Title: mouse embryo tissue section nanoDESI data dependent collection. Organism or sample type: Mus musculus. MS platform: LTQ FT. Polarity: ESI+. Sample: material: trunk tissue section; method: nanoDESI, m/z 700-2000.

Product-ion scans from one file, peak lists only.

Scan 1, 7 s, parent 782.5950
|Peak m/z|int|
|:---|:---|
|723.405|1000|
|722.501|253|
|599.511|206|
|598.564|43|

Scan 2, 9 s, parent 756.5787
|Peak m/z|int|
|:---|:---|
|696.435|1000|
|697.444|989|
|573.493|175|
|572.494|136|
|695.470|104|

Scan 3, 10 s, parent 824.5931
|Peak m/z|int|
|:---|:---|
|764.451|1000|
|765.443|675|
|763.550|141|
|766.404|94|
|641.303|38|
|640.305|36|

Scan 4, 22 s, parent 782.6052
|Peak m/z|int|
|:---|:---|
|723.444|1000|
|722.534|376|
|599.513|195|
|598.543|50|
|721.529|30|

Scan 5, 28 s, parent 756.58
|Peak m/z|int|
|:---|:---|
|697.445|1000|
|696.519|475|
|573.504|169|
|572.536|45|
|695.542|39|
|551.603|36|

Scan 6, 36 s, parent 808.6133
|Peak m/z|int|
|:---|:---|
|749.482|1000|
|748.529|296|
|625.582|205|
|624.668|50|
|621.376|44|
|747.545|40|

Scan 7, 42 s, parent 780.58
|Peak m/z|int|
|:---|:---|
|721.425|1000|
|720.444|365|
|597.461|263|
|722.517|92|
|596.530|68|
|719.458|43|
|747.532|36|
|598.533|33|

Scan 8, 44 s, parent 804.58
|Peak m/z|int|
|:---|:---|
|745.411|1000|
|621.546|254|
|744.488|123|
|761.451|35|

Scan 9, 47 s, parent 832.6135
|Peak m/z|int|
|:---|:---|
|773.462|1000|
|772.488|471|
|649.497|214|
|648.534|76|
|771.447|50|

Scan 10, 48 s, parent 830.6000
|Peak m/z|int|
|:---|:---|
|771.455|1000|
|770.505|567|
|647.508|228|
|646.535|68|
|787.382|60|
|769.533|51|

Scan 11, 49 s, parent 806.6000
|Peak m/z|int|
|:---|:---|
|747.449|1000|
|746.450|903|
|623.499|225|
|763.355|189|
|748.453|166|
|622.527|126|
|764.386|84|
|745.444|80|
|762.409|56|
|624.460|44|
|665.352|37|
|621.606|34|

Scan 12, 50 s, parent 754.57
|Peak m/z|int|
|:---|:---|
|695.381|1000|
|571.445|218|
|694.449|128|
